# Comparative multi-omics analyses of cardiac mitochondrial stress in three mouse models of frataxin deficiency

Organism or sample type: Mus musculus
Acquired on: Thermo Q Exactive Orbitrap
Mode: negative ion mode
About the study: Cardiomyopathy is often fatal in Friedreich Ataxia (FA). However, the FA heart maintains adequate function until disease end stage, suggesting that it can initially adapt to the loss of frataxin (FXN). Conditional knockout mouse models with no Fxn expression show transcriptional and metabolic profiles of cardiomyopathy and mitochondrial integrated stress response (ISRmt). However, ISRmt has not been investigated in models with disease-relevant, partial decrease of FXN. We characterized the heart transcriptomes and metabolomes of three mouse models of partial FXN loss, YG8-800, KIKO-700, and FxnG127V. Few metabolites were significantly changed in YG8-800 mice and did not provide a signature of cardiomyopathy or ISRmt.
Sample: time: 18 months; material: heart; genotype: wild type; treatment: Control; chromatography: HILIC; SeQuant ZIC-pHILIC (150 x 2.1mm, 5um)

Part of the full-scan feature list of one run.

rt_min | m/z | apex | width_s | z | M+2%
9.67 | 406.902 | 4.5e4 | 15 | - | -
9.67 | 376.072 | 3.5e4 | 6 | - | -
9.67 | 302.073 | 3.1e4 | 10 | - | -
9.67 | 316.050 | 2.9e4 | 6 | - | -
9.67 | 436.080 | 2.6e4 | 6 | - | -
9.67 | 277.051 | 2.3e4 | 8 | - | -
9.69 | 140.986 | 1.4e5 | 20 | - | -
9.69 | 294.068 | 1.4e5 | 8 | - | -
9.69 | 239.077 | 8.8e4 | 19 | - | -
9.69 | 234.047 | 5.7e4 | 8 | - | -
9.69 | 354.077 | 4.6e4 | 8 | - | -
9.69 | 87.130 | 2.8e4 | 6 | - | -
9.69 | 119.031 | 2.7e4 | 20 | - | -
9.69 | 177.033 | 2.4e4 | 54 | - | -
9.69 | 139.007 | 2.3e4 | 16 | - | -
9.69 | 273.076 | 2.1e4 | 14 | - | -
9.69 | 217.108 | 2.1e4 | 5 | - | -
9.71 | 274.177 | 2.0e5 | 10 | 1 | -
9.71 | 365.117 | 9.2e4 | 7 | - | -
9.71 | 190.018 | 7.0e4 | 12 | - | -
9.71 | 937.201 | 6.7e4 | 9 | 1 | -
9.71 | 228.039 | 3.6e4 | 29 | - | -
9.71 | 250.021 | 2.6e4 | 7 | - | -
9.71 | 232.094 | 2.6e4 | 8 | - | -
9.71 | 212.053 | 2.2e4 | 5 | - | -
9.71 | 270.024 | 2.0e4 | 6 | - | -
9.73 | 188.021 | 2.7e5 | 12 | - | -
9.73 | 152.044 | 1.1e5 | 17 | - | -
9.73 | 341.072 | 5.7e4 | 9 | - | -
9.73 | 213.068 | 4.1e4 | 29 | - | -
9.73 | 305.095 | 4.0e4 | 6 | - | -
9.73 | 270.065 | 3.6e4 | 9 | - | -
9.73 | 413.080 | 3.6e4 | 5 | - | -
9.73 | 240.055 | 2.9e4 | 9 | - | -
9.73 | 454.241 | 2.8e4 | 6 | - | -
9.73 | 116.043 | 2.3e4 | 106 | - | -
9.73 | 494.202 | 2.1e4 | 5 | - | -
9.76 | 436.165 | 1.7e5 | 10 | - | -
9.76 | 391.571 | 1.6e5 | 12 | 2 | -
9.76 | 134.895 | 1.1e5 | 27 | - | -
9.76 | 163.061 | 5.6e4 | 11 | - | -
9.76 | 136.892 | 3.8e4 | 25 | - | -
9.76 | 589.216 | 3.4e4 | 6 | - | -
9.76 | 228.051 | 3.0e4 | 9 | - | -
9.76 | 259.130 | 2.6e4 | 5 | - | -
9.76 | 496.174 | 2.2e4 | 6 | - | -
9.76 | 208.054 | 1.9e4 | 102 | - | -
9.78 | 203.104 | 1.1e5 | 10 | - | -
9.78 | 211.084 | 9.5e4 | 9 | - | -
9.78 | 162.041 | 7.1e4 | 32 | - | -
9.78 | 392.167 | 5.5e4 | 6 | - | -
9.78 | 450.160 | 2.2e4 | 6 | - | -
9.80 | 141.980 | 1.5e5 | 13 | - | -
9.80 | 419.178 | 1.0e5 | 9 | - | -
9.80 | 118.918 | 7.1e4 | 64 | - | -
9.80 | 254.034 | 6.3e4 | 23 | - | -
9.80 | 304.027 | 4.6e4 | 12 | - | -
9.80 | 125.900 | 3.2e4 | 33 | - | -
9.80 | 240.112 | 2.9e4 | 6 | - | -
9.80 | 208.993 | 2.8e4 | 6 | - | -
9.80 | 671.286 | 2.7e4 | 5 | - | -
9.80 | 414.183 | 2.4e4 | 7 | - | -
9.80 | 293.176 | 2.4e4 | 20 | - | -
9.80 | 309.076 | 2.3e4 | 5 | - | -
9.80 | 319.091 | 2.1e4 | 9 | - | -
9.80 | 145.999 | 2.1e4 | 12 | - | -
9.82 | 310.115 | 9.1e4 | 10 | - | -
9.82 | 545.253 | 8.9e4 | 19 | - | -
9.82 | 676.322 | 7.9e4 | 19 | - | -
9.82 | 540.216 | 4.8e4 | 10 | - | -
9.82 | 807.391 | 4.0e4 | 11 | - | -
9.82 | 285.083 | 2.5e4 | 10 | - | -
9.82 | 100.040 | 2.3e4 | 78 | - | -
9.82 | 202.029 | 2.3e4 | 8 | - | -
9.82 | 144.045 | 2.1e4 | 10 | - | -
9.84 | 649.304 | 8.7e4 | 11 | 1 | -
9.84 | 311.129 | 5.2e4 | 16 | - | -
9.84 | 180.059 | 4.1e4 | 16 | - | -
9.84 | 293.069 | 3.8e4 | 11 | - | -
9.84 | 780.374 | 3.3e4 | 6 | - | -
9.84 | 180.030 | 2.9e4 | 109 | - | -
9.84 | 136.015 | 2.7e4 | 17 | - | -
9.84 | 109.008 | 2.7e4 | 10 | - | -
9.84 | 518.234 | 2.7e4 | 10 | - | -
9.84 | 229.987 | 2.6e4 | 12 | - | -
9.84 | 304.981 | 2.5e4 | 10 | - | -
9.86 | 187.097 | 2.0e5 | 12 | 1 | -
9.86 | 292.072 | 8.1e4 | 10 | - | -
9.86 | 281.092 | 7.1e4 | 10 | - | -
9.86 | 273.120 | 6.2e4 | 10 | - | -
9.86 | 911.442 | 3.6e4 | 7 | - | -
9.86 | 284.110 | 3.1e4 | 21 | - | -
9.86 | 304.079 | 2.3e4 | 7 | - | -
9.86 | 692.314 | 2.2e4 | 8 | - | -
9.88 | 103.004 | 1.8e5 | 28 | - | -
9.88 | 130.056 | 8.8e4 | 17 | - | -
9.88 | 130.071 | 6.2e4 | 10 | - | -
9.88 | 165.030 | 3.3e4 | 130 | - | -
9.88 | 241.217 | 2.7e4 | 7 | - | -
9.88 | 145.087 | 2.5e4 | 99 | - | -
9.88 | 291.027 | 2.3e4 | 12 | - | -
9.88 | 144.992 | 2.1e4 | 130 | - | -
9.90 | 189.088 | 2.2e5 | 10 | - | -
9.90 | 151.051 | 5.6e4 | 133 | - | -
9.90 | 157.014 | 4.1e4 | 24 | - | -
9.90 | 185.045 | 3.8e4 | 36 | - | -
9.90 | 138.031 | 3.7e4 | 98 | - | -
9.90 | 139.040 | 3.4e4 | 83 | - | -
9.90 | 787.413 | 2.5e4 | 10 | - | -
9.90 | 149.061 | 2.3e4 | 99 | - | -
9.92 | 302.055 | 2.9e5 | 11 | - | -
9.92 | 523.270 | 2.7e5 | 11 | 1 | -
9.92 | 228.064 | 2.1e5 | 10 | - | -
9.92 | 88.063 | 1.3e5 | 11 | - | -
9.92 | 282.033 | 7.7e4 | 13 | - | -
9.92 | 238.050 | 7.3e4 | 11 | - | -
9.92 | 97.028 | 6.1e4 | 12 | - | -
9.92 | 88.049 | 4.0e4 | 6 | - | -
9.92 | 199.098 | 2.7e4 | 102 | - | -
9.92 | 238.128 | 2.5e4 | 18 | - | -
9.92 | 157.006 | 2.4e4 | 32 | - | -
9.92 | 177.019 | 2.1e4 | 10 | - | -
9.94 | 209.030 | 2.3e5 | 35 | - | -
9.94 | 190.072 | 1.8e5 | 8 | - | -
9.94 | 916.478 | 1.7e5 | 11 | 1 | -
9.94 | 89.037 | 1.6e5 | 12 | - | -
9.94 | 297.108 | 1.3e5 | 17 | - | -
9.94 | 159.066 | 1.3e5 | 34 | - | -
9.94 | 226.050 | 5.7e4 | 12 | - | -
9.94 | 96.020 | 3.0e4 | 8 | - | -
9.94 | 220.083 | 2.9e4 | 38 | - | -
9.94 | 177.048 | 2.6e4 | 75 | - | -
9.94 | 244.119 | 2.6e4 | 33 | - | -
9.96 | 143.035 | 2.9e5 | 591 | - | -
9.96 | 262.128 | 1.1e5 | 10 | - | -
9.96 | 209.066 | 5.8e4 | 12 | - | -
9.96 | 245.114 | 4.9e4 | 10 | - | -
9.96 | 150.019 | 4.8e4 | 108 | - | -
9.96 | 299.105 | 4.6e4 | 18 | - | -
9.96 | 155.035 | 3.9e4 | 99 | - | -
9.96 | 88.988 | 2.4e4 | 17 | - | -
9.96 | 263.035 | 2.3e4 | 7 | - | -
9.98 | 283.030 | 2.3e5 | 16 | - | -
9.98 | 130.102 | 1.9e5 | 11 | - | -
9.98 | 168.036 | 1.3e5 | 14 | - | -
9.98 | 130.070 | 1.0e5 | 11 | - | -
9.98 | 113.049 | 3.8e4 | 24 | - | -
9.98 | 586.095 | 2.9e4 | 7 | - | -
9.98 | 192.103 | 2.3e4 | 19 | - | -
10.00 | 124.004 | 1.6e5 | 48 | - | -
10.00 | 154.055 | 1.1e5 | 11 | - | -
10.00 | 118.046 | 8.8e4 | 6 | - | -
10.00 | 361.007 | 6.4e4 | 20 | - | -
10.00 | 180.042 | 4.8e4 | 18 | - | -
10.00 | 118.017 | 4.7e4 | 8 | - | -
10.02 | 167.021 | 2.4e5 | 5 | - | -
10.02 | 341.150 | 2.2e5 | 23 | 1 | -
10.02 | 189.040 | 1.7e5 | 5 | - | -
10.02 | 359.151 | 1.6e5 | 10 | - | -
10.02 | 239.140 | 1.4e5 | 39 | - | -
10.02 | 272.074 | 1.3e5 | 14 | - | -
10.02 | 215.040 | 1.3e5 | 6 | - | -
10.02 | 304.027 | 1.2e5 | 7 | - | -
10.02 | 156.005 | 1.1e5 | 132 | - | -
10.02 | 146.046 | 8.6e4 | 10 | - | -
10.02 | 249.120 | 8.3e4 | 8 | - | -
10.02 | 414.170 | 8.2e4 | 19 | - | -
10.02 | 299.087 | 8.1e4 | 23 | - | -
10.02 | 164.994 | 8.1e4 | 23 | - | -
10.02 | 160.061 | 7.6e4 | 11 | - | -
10.02 | 343.122 | 7.4e4 | 8 | - | -
10.02 | 98.007 | 7.4e4 | 11 | - | -
10.02 | 253.987 | 5.9e4 | 10 | - | -
10.02 | 164.072 | 5.7e4 | 13 | - | -
10.02 | 238.108 | 5.7e4 | 13 | - | -
10.02 | 176.046 | 5.4e4 | 24 | - | -
10.02 | 241.092 | 5.4e4 | 7 | - | -
10.02 | 149.010 | 5.1e4 | 17 | - | -
10.02 | 188.093 | 4.6e4 | 12 | - | -
10.02 | 559.247 | 4.4e4 | 17 | - | -
10.02 | 166.026 | 4.1e4 | 4 | - | -
10.02 | 129.970 | 4.1e4 | 6 | - | -
10.02 | 151.999 | 3.9e4 | 18 | - | -
10.02 | 201.077 | 3.4e4 | 33 | - | -
10.02 | 113.061 | 3.0e4 | 128 | - | -
10.02 | 135.050 | 2.9e4 | 18 | - | -
10.02 | 177.032 | 2.9e4 | 46 | - | -
10.02 | 121.004 | 2.9e4 | 13 | - | -
10.02 | 171.041 | 2.7e4 | 16 | - | -
10.02 | 87.045 | 2.5e4 | 23 | - | -
10.04 | 436.165 | 1.4e5 | 7 | - | -
10.04 | 367.105 | 9.7e4 | 18 | - | -
10.04 | 306.100 | 6.7e4 | 7 | - | -
10.04 | 690.316 | 6.1e4 | 18 | - | -
10.04 | 292.067 | 4.9e4 | 6 | - | -
10.04 | 142.014 | 4.8e4 | 17 | - | -
10.04 | 378.104 | 4.3e4 | 6 | - | -
10.04 | 108.020 | 2.3e4 | 10 | - | -
10.04 | 144.045 | 2.3e4 | 15 | - | -
10.06 | 74.025 | 2.2e5 | 11 | - | -
